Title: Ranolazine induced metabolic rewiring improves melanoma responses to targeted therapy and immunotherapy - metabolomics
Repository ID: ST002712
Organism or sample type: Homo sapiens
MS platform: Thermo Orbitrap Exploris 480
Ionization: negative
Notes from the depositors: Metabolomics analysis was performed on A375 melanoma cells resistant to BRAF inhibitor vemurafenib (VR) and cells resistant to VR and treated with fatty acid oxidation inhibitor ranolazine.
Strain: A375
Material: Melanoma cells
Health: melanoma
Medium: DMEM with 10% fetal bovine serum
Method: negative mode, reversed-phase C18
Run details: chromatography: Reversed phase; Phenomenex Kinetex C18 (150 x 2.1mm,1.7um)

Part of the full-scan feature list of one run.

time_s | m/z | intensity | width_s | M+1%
115 | 165.041 | 2.8e5 | 2 | -
115 | 534.985 | 2.3e5 | 1 | -
115 | 341.161 | 1.5e5 | 8 | -
115 | 641.091 | 1.1e5 | 14 | -
115 | 119.035 | 1.0e5 | 15 | -
115 | 379.197 | 7.4e4 | 6 | -
115 | 324.179 | 6.3e4 | 1 | -
115 | 375.239 | 6.2e4 | 2 | -
115 | 209.082 | 5.8e4 | 2 | -
115 | 434.203 | 5.7e4 | 2 | -
115 | 111.009 | 5.6e4 | 15 | -
115 | 422.912 | 5.3e4 | 3 | -
115 | 361.150 | 2.6e5 | 6 | -
115 | 371.207 | 1.6e5 | 4 | -
115 | 277.184 | 1.6e5 | 2 | -
115 | 310.164 | 1.5e5 | 1 | -
115 | 227.202 | 1.2e5 | 9 | -
115 | 325.129 | 9.6e4 | 5 | -
115 | 177.092 | 9.1e4 | 2 | -
115 | 573.292 | 9.0e4 | 1 | -
115 | 384.935 | 8.6e4 | 6 | -
115 | 329.234 | 7.8e4 | 2 | -
115 | 355.195 | 7.7e4 | 4 | -
115 | 225.150 | 7.6e4 | 1 | -
115 | 193.087 | 7.4e4 | 8 | -
115 | 448.182 | 5.3e4 | 3 | -
115 | 314.169 | 5.2e4 | 2 | -
115 | 283.104 | 7.1e5 | 10 | -
115 | 359.066 | 4.9e5 | 8 | 12
115 | 345.050 | 4.0e5 | 9 | -
115 | 161.100 | 3.9e5 | 8 | -
115 | 373.150 | 2.5e5 | 4 | -
115 | 347.171 | 2.1e5 | 11 | -
115 | 295.086 | 1.7e5 | 8 | -
115 | 311.150 | 1.3e5 | 7 | -
115 | 285.207 | 1.2e5 | 2 | -
115 | 374.190 | 9.0e4 | 6 | -
115 | 405.177 | 8.2e4 | 11 | -
115 | 365.182 | 6.5e4 | 4 | -
115 | 385.150 | 6.5e4 | 8 | -
115 | 475.218 | 6.2e4 | 5 | -
116 | 361.187 | 1.8e5 | 6 | -
116 | 309.153 | 1.5e5 | 2 | -
116 | 359.135 | 1.4e5 | 4 | -
116 | 540.367 | 5.9e4 | 3 | -
116 | 311.014 | 5.2e4 | 3 | -
116 | 333.135 | 3.4e5 | 1 | -
116 | 144.045 | 3.1e5 | 2 | -
116 | 365.141 | 2.1e5 | 1 | -
116 | 208.105 | 1.1e5 | 9 | -
116 | 238.098 | 9.5e4 | 8 | -
116 | 645.305 | 9.3e4 | 2 | -
116 | 159.103 | 5.7e4 | 2 | -
116 | 106.041 | 5.7e5 | 1 | -
116 | 417.213 | 3.5e5 | 4 | 18
116 | 201.150 | 2.1e5 | 2 | -
116 | 350.126 | 1.2e5 | 1 | -
116 | 479.302 | 1.0e5 | 1 | -
116 | 213.186 | 8.3e4 | 6 | -
117 | 621.305 | 2.2e5 | 2 | -
117 | 371.171 | 2.0e5 | 8 | -
117 | 360.174 | 1.0e5 | 8 | -
117 | 347.135 | 6.5e4 | 1 | -
117 | 361.062 | 6.3e4 | 5 | -
117 | 377.145 | 5.7e4 | 2 | -
117 | 403.197 | 3.7e5 | 3 | 18
117 | 357.192 | 3.0e5 | 3 | 24
117 | 169.087 | 2.3e5 | 5 | -
117 | 321.174 | 2.0e5 | 2 | -
117 | 291.200 | 1.7e5 | 3 | -
117 | 317.197 | 1.2e5 | 2 | -
117 | 419.229 | 1.1e5 | 5 | -
117 | 275.169 | 8.8e4 | 1 | -
117 | 390.276 | 7.9e4 | 3 | -
117 | 263.129 | 7.5e4 | 1 | -
117 | 281.103 | 6.7e4 | 5 | -
117 | 222.121 | 5.3e5 | 9 | -
117 | 571.289 | 4.2e5 | 2 | 25
117 | 555.273 | 3.5e5 | 1 | 29
117 | 253.093 | 1.7e5 | 8 | -
117 | 249.150 | 1.4e5 | 1 | -
117 | 211.098 | 1.3e5 | 5 | -
117 | 459.224 | 1.1e5 | 8 | -
117 | 461.239 | 9.5e4 | 6 | -
117 | 496.268 | 9.4e4 | 2 | -
117 | 475.255 | 7.9e4 | 4 | -
117 | 427.197 | 6.8e4 | 7 | -
117 | 420.187 | 6.1e4 | 2 | -
117 | 379.156 | 5.3e5 | 2 | -
117 | 587.307 | 1.9e5 | 1 | -
117 | 305.032 | 1.6e5 | 5 | -
117 | 396.146 | 1.5e5 | 2 | -
117 | 155.002 | 1.2e5 | 54 | -
117 | 461.203 | 1.1e5 | 5 | -
117 | 325.166 | 9.3e4 | 7 | -
117 | 241.217 | 8.9e4 | 11 | -
117 | 163.076 | 6.6e4 | 2 | -
117 | 403.216 | 6.0e4 | 2 | -
118 | 146.966 | 6.3e5 | 7 | -
118 | 491.192 | 5.2e5 | 2 | 24
